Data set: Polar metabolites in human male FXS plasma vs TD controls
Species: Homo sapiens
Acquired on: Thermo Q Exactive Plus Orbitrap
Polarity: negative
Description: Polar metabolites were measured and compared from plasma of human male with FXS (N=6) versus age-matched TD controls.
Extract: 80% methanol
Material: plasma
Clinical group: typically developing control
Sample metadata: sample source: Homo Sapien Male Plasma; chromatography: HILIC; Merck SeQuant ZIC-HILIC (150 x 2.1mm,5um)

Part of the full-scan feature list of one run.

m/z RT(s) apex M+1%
154.946 360 4.3e6 -
134.046 362 5.5e6 -
189.040 362 3.0e6 8
270.062 365 9.5e5 12
133.013 366 1.1e6 -
154.946 367 4.9e6 -
179.055 367 2.7e6 7
223.028 367 1.8e6 -
155.045 367 1.0e6 -
163.060 369 2.1e7 6
134.046 369 6.1e6 -
101.023 369 1.4e6 -
109.039 370 3.2e6 -
145.051 370 3.0e6 8
83.024 370 2.5e6 -
91.029 370 1.4e6 -
131.034 370 1.3e6 -
92.024 370 1.2e6 -
148.051 370 1.2e6 -
122.035 370 1.1e6 -
133.051 370 9.5e5 -
130.040 370 9.4e5 -
134.046 373 5.4e6 -
243.062 373 5.1e6 10
146.081 377 1.1e6 -
76.969 379 5.7e6 -
151.025 379 2.2e6 5
129.018 379 1.8e6 -
191.019 380 1.3e6 7
95.979 385 1.1e6 -
76.969 386 6.3e6 -
133.013 386 1.5e6 -
116.071 387 2.5e7 5
94.979 387 2.3e7 -
232.924 392 2.8e6 -
128.034 392 1.2e6 -
292.892 392 1.2e6 -
172.957 393 1.3e7 -
154.946 393 5.6e6 -
132.056 393 1.5e6 -
109.039 393 1.3e6 -
91.029 393 9.1e5 -
76.969 396 6.7e6 -
94.979 397 2.3e7 -
149.045 400 1.5e7 -
132.056 400 2.2e6 -
109.039 400 1.7e6 5
105.018 402 1.3e6 -
118.040 402 1.1e6 -
114.055 403 2.6e7 6
179.055 403 2.9e6 8
191.055 403 1.1e6 8
105.018 406 1.3e6 -
354.032 406 2.6e6 15
149.045 407 1.8e7 6
180.066 407 1.5e7 10
130.086 407 1.0e6 -
94.979 409 2.5e7 -
165.040 409 2.7e6 6
192.087 409 1.7e6 8
150.022 409 9.3e5 -
151.060 409 9.1e5 -
232.028 410 1.6e6 9
172.957 416 1.3e7 -
154.946 416 5.5e6 -
135.029 417 3.1e6 -
83.024 417 1.6e6 -
173.957 417 1.4e6 -
174.954 417 9.3e5 -
106.040 419 7.6e6 -
132.056 419 2.2e6 -
109.039 419 2.1e6 -
145.051 419 1.9e6 -
91.029 419 1.1e6 -
131.035 419 1.1e6 -
96.976 419 9.0e5 -
95.979 420 1.3e6 -
76.969 422 6.9e6 -
132.029 423 1.1e6 -
95.979 424 1.4e6 -
135.029 426 1.5e7 4
75.007 426 8.9e5 -
80.915 429 3.0e6 -
133.013 429 2.1e6 -
335.050 429 1.7e7 10
118.040 430 1.1e6 -
94.979 432 2.3e7 -
132.056 432 2.1e6 -
109.039 432 1.3e6 -
168.017 432 1.2e6 -
167.020 433 8.1e7 6
80.915 433 9.2e6 -
78.917 433 7.8e6 -
252.884 433 1.4e6 -
76.969 434 6.1e6 -
254.882 434 1.4e6 -
357.032 435 8.7e5 12
134.046 436 5.4e6 -
102.055 436 1.2e6 -
121.051 439 1.1e6 -
148.051 439 1.0e6 -
92.024 439 9.4e5 -
133.051 439 8.9e5 -
260.730 440 1.2e7 5
258.733 440 1.0e7 3
304.680 440 9.7e6 5
302.683 440 7.1e6 3
256.735 440 3.6e6 -
308.676 440 2.7e6 5
264.726 440 2.4e6 -
300.685 440 1.8e6 -
214.783 441 1.7e7 4
212.785 441 7.9e6 -
218.778 441 7.6e6 -
220.776 441 2.2e6 -
109.039 441 1.1e6 -
294.991 441 1.0e6 -
75.007 441 9.4e5 -
78.918 443 1.1e7 -
248.945 443 1.5e6 7
135.029 444 2.1e7 4
80.915 444 1.2e7 -
191.055 444 9.9e6 8
149.044 444 9.7e5 -
170.832 446 3.0e7 5
168.835 446 2.0e7 -
174.828 446 8.0e6 -
176.825 446 2.4e6 -
246.947 446 1.5e6 -
260.998 446 2.1e6 7
179.055 449 4.7e7 7
165.040 449 1.4e6 -
182.824 449 1.2e6 -
92.927 449 1.2e6 -
128.891 449 1.0e6 -
215.067 450 1.1e6 -
233.078 450 9.5e5 12
217.048 451 2.6e7 -
286.912 452 3.5e6 -
219.045 453 8.9e6 -
232.924 453 4.7e6 -
130.888 453 2.8e6 12
128.891 453 2.5e6 13
96.968 453 2.3e6 -
406.903 453 1.1e6 19
285.046 453 3.2e6 -
288.909 453 1.4e6 -
312.909 453 9.1e5 25
208.934 454 8.6e6 -
181.071 454 5.4e6 7
210.931 454 3.7e6 -
128.034 454 3.4e6 -
218.051 454 1.8e6 -
284.049 454 8.9e5 -
134.046 456 5.9e6 -
117.018 456 3.1e6 7
280.104 456 1.1e6 10
133.013 457 2.9e6 6
203.067 457 1.1e6 -
162.838 457 1.1e6 -
160.841 457 1.1e6 -
197.807 459 1.5e6 -
195.810 459 1.1e6 -
132.056 460 2.0e6 9
145.051 460 1.5e6 -
109.039 460 1.5e6 -
91.029 460 9.0e5 -
143.034 461 9.1e5 -
215.032 464 4.8e7 7
134.046 464 6.6e6 -
293.010 464 1.6e6 6
132.056 466 1.7e6 -
87.007 466 1.1e6 -
143.034 467 1.2e6 -
133.013 467 1.2e6 -
118.050 470 1.4e7 4
113.023 470 4.2e6 -
74.023 470 1.2e6 -
87.007 470 1.1e6 -
129.018 471 1.4e6 -
91.029 471 8.8e5 -
298.114 472 3.1e6 -
94.979 473 2.6e7 -
95.979 473 1.4e6 -
93.045 473 9.0e5 -
154.061 474 4.5e7 7
76.969 474 6.9e6 -
88.039 474 5.3e6 -
160.081 474 1.5e6 -
94.979 476 2.2e7 -
134.046 476 6.6e6 -
165.040 476 6.5e6 6
101.023 476 3.3e6 -
128.034 476 2.0e6 -
129.018 476 1.4e6 -
75.007 476 1.0e6 -
71.012 477 3.0e6 -
109.039 477 1.9e6 -
87.007 477 1.2e6 -
154.946 477 1.0e6 -
172.957 479 2.3e6 -
192.087 480 1.7e6 8
119.034 480 1.1e6 -
130.050 480 1.0e6 7
88.039 481 2.0e7 3
134.046 481 6.4e6 -
131.034 481 1.9e6 -
94.979 483 2.9e7 -
367.105 483 1.7e7 13
161.045 483 8.1e6 -
76.969 483 7.8e6 -
113.023 483 7.5e6 5
89.023 483 6.0e6 -
127.050 483 4.7e6 -
366.109 483 4.1e6 -
71.012 483 3.9e6 4
85.028 483 2.4e6 -
143.034 483 1.9e6 7
125.023 483 1.8e6 8
95.979 483 1.5e6 -
547.169 483 1.1e6 23
101.023 484 4.1e6 5
307.115 484 3.3e6 13
133.013 484 1.9e6 6
361.008 484 1.2e6 -
237.124 484 1.0e6 -
106.040 486 7.8e6 5
107.035 486 5.4e6 -
126.002 486 2.7e6 -
132.056 486 2.4e6 -
118.040 486 1.2e6 -
187.072 486 1.1e6 -
121.051 486 1.1e6 -
171.067 486 1.0e6 -
157.051 486 1.0e6 -
122.035 486 1.0e6 -
130.040 486 1.0e6 -
134.035 486 9.1e5 -
133.051 486 8.9e5 -
90.008 486 8.8e5 -
325.125 487 4.9e6 13
79.956 487 1.8e6 -
145.051 487 1.8e6 -
91.029 487 9.1e5 -
195.050 488 9.3e6 7
96.976 488 1.1e6 -
313.113 489 9.5e5 -
145.061 491 9.7e7 6
124.006 491 8.0e7 2
127.050 491 9.1e6 5
165.018 491 2.4e6 9
121.028 491 1.5e6 -
319.027 491 1.0e6 11
131.045 491 1.0e6 -
128.034 493 9.7e6 6
79.956 493 2.2e6 -
271.004 493 1.2e6 4
273.008 497 2.7e6 11
211.082 497 1.2e6 -
106.040 498 5.9e6 -
466.124 498 5.1e6 17
131.045 498 4.2e6 5
95.979 498 1.6e6 -
487.179 498 1.2e6 20
96.976 498 1.0e6 -
215.067 500 3.6e7 9
266.088 500 1.1e6 11
557.184 500 1.3e6 22
341.109 501 1.6e6 16
132.029 501 1.3e6 -
311.169 501 9.5e5 17
188.056 501 8.9e5 -
133.013 503 2.0e6 -
315.042 503 9.6e5 -
164.011 504 2.0e7 -
76.969 504 7.4e6 -
94.979 507 2.4e7 -
88.039 507 1.1e6 -
344.006 507 2.8e6 -
134.046 508 5.5e6 -
329.047 509 1.3e6 -
164.011 510 1.7e8 11
106.040 510 6.6e6 -
90.970 510 2.5e6 -
145.051 510 1.6e6 -
164.509 510 1.1e6 -
156.022 511 4.8e6 15
145.037 511 1.1e6 -
722.073 511 1.1e6 26
291.084 511 2.9e8 11
329.030 511 2.9e8 10
659.069 511 6.0e7 22
313.053 511 1.4e7 -
494.050 511 9.6e6 13
333.023 511 5.8e6 11
659.570 511 3.9e6 13
284.033 511 3.0e6 10
697.016 511 3.0e6 22
273.073 511 1.7e6 -
486.061 511 1.0e6 30
311.020 511 9.0e5 -
643.091 513 4.7e6 36
156.022 513 4.5e6 16
166.007 513 3.7e6 16
165.013 513 3.1e6 14
989.107 513 2.9e6 36
663.061 513 2.2e6 24
824.088 513 2.1e6 26
73.231 513 2.0e6 -
247.093 513 1.5e6 14
384.988 513 1.3e6 -
351.012 513 1.3e6 -
165.009 513 1.2e6 21
651.080 513 1.1e6 64
721.070 514 4.4e6 -
494.551 514 3.7e6 11
824.590 514 9.7e5 58
200.995 514 9.0e5 -
88.039 514 8.7e5 -
314.055 514 2.5e6 -
315.050 514 1.8e6 11
74.023 515 2.5e6 -
291.097 515 1.2e6 -
164.004 515 1.2e6 -
156.022 517 4.1e6 -
104.034 517 1.6e6 -
95.979 517 1.2e6 -
74.023 520 3.0e6 4
146.045 520 2.5e6 -
128.034 524 2.6e6 -
174.040 524 1.1e6 -
645.079 524 1.3e6 27
134.046 525 5.7e6 -
131.081 527 1.4e6 7
166.021 528 2.9e6 12
356.992 528 2.7e6 -
315.042 528 1.2e8 11
352.997 528 7.1e6 10
175.994 529 1.1e6 11
161.045 531 4.1e6 -
131.082 531 1.4e6 -
106.040 534 8.6e6 6
145.051 534 2.7e6 -
89.023 534 2.6e6 -
109.039 534 2.5e6 -
122.035 534 1.2e6 -
148.051 534 1.1e6 -
91.029 534 1.1e6 -
92.024 534 1.0e6 -
136.051 534 8.9e5 -
134.035 534 8.9e5 -
134.046 538 5.7e6 -
95.979 538 1.3e6 -
348.001 538 1.1e6 -
347.003 538 1.1e6 -
343.995 538 2.3e7 11
342.000 538 1.5e6 9
107.035 539 5.6e6 4
132.056 539 2.1e6 -
129.018 539 1.8e6 -
121.051 539 1.1e6 -
118.040 539 9.5e5 -
154.946 541 1.5e6 -
260.023 541 9.9e5 -
175.024 542 2.7e6 7
190.035 542 1.6e6 6
274.003 542 1.3e6 10
76.969 544 6.0e6 -
87.007 544 4.3e6 4
274.105 544 1.4e6 11
95.979 544 1.4e6 -
296.038 545 3.2e6 8
117.018 545 1.6e6 -
94.979 547 2.6e7 -
96.976 547 1.0e6 -
76.969 548 6.7e6 -
172.957 548 6.4e6 -
129.018 548 4.6e6 -
154.946 548 2.6e6 -
147.029 551 6.6e6 -
161.045 551 3.8e6 -
111.008 551 1.2e6 7
85.028 551 1.0e6 -
191.019 552 4.8e6 7
209.030 552 1.0e6 9
94.979 555 2.7e7 -
76.969 558 6.5e6 -
134.046 558 5.9e6 -
145.013 558 5.8e6 7
239.016 558 5.2e6 7
101.023 558 4.5e6 5
132.056 558 1.4e6 -
109.039 558 1.3e6 -
120.011 558 9.0e5 -
94.979 563 2.8e7 -
154.946 563 4.4e6 -
76.969 565 6.7e6 -
94.979 570 2.5e7 -
106.040 570 6.9e6 -
154.946 570 5.9e6 -
